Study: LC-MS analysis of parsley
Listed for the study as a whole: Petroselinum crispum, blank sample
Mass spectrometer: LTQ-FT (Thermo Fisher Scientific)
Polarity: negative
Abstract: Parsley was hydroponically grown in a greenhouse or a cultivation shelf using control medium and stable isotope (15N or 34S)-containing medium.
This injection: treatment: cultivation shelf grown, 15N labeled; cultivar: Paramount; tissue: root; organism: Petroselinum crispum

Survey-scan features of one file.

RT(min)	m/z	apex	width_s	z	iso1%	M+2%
12.27	490.1756	1.3e4	18	-	-	-
12.27	513.1227	1.3e4	11	-	-	-
12.30	412.1342	2.9e4	13	-	-	-
12.30	461.1508	2.6e4	11	-	-	-
12.30	293.0639	1.9e4	18	-	-	-
12.30	219.0448	1.3e4	13	-	-	-
12.30	255.0717	1.2e4	15	-	-	-
12.34	279.0390	6.2e4	16	-	-	-
12.34	239.0774	3.0e4	15	-	-	-
12.34	441.0912	2.5e4	13	-	-	-
12.34	563.2091	1.6e4	10	-	-	-
12.34	391.1092	1.3e4	13	-	-	-
12.34	299.0617	1.3e4	9	-	-	-
12.36	421.1561	5.0e4	11	-	-	-
12.36	343.1243	4.5e4	13	-	-	-
12.36	357.1296	3.4e4	9	-	-	-
12.36	689.1659	2.5e4	9	-	-	-
12.36	492.1779	2.4e4	25	-	-	-
12.36	239.0767	2.3e4	13	-	-	-
12.36	539.1827	2.0e4	29	-	-	-
12.36	357.1035	1.9e4	15	-	-	-
12.36	325.1689	1.6e4	11	-	-	-
12.36	368.5242	1.6e4	20	-	-	-
12.36	387.1402	1.2e4	7	-	-	-
12.36	439.0757	1.1e4	13	-	-	-
12.39	433.1198	6.5e4	11	-	-	-
12.39	945.2717	5.1e4	9	-	-	-
12.39	573.1793	5.0e4	11	2	40	-
12.39	677.1173	4.4e4	10	-	-	-
12.39	789.6744	3.3e4	18	-	-	-
12.39	552.7771	2.4e4	20	-	-	-
12.39	650.2143	2.0e4	12	-	-	-
12.39	255.0723	2.0e4	7	-	-	-
12.39	724.2117	1.9e4	14	-	-	-
12.39	1118.8772	1.8e4	32	-	-	-
12.39	245.0433	1.2e4	9	-	-	-
12.42	747.0922	6.0e4	30	-	-	-
12.42	165.0400	5.8e4	10	-	-	-
12.42	859.2566	5.6e4	14	1	39	-
12.42	387.1142	5.4e4	16	-	-	-
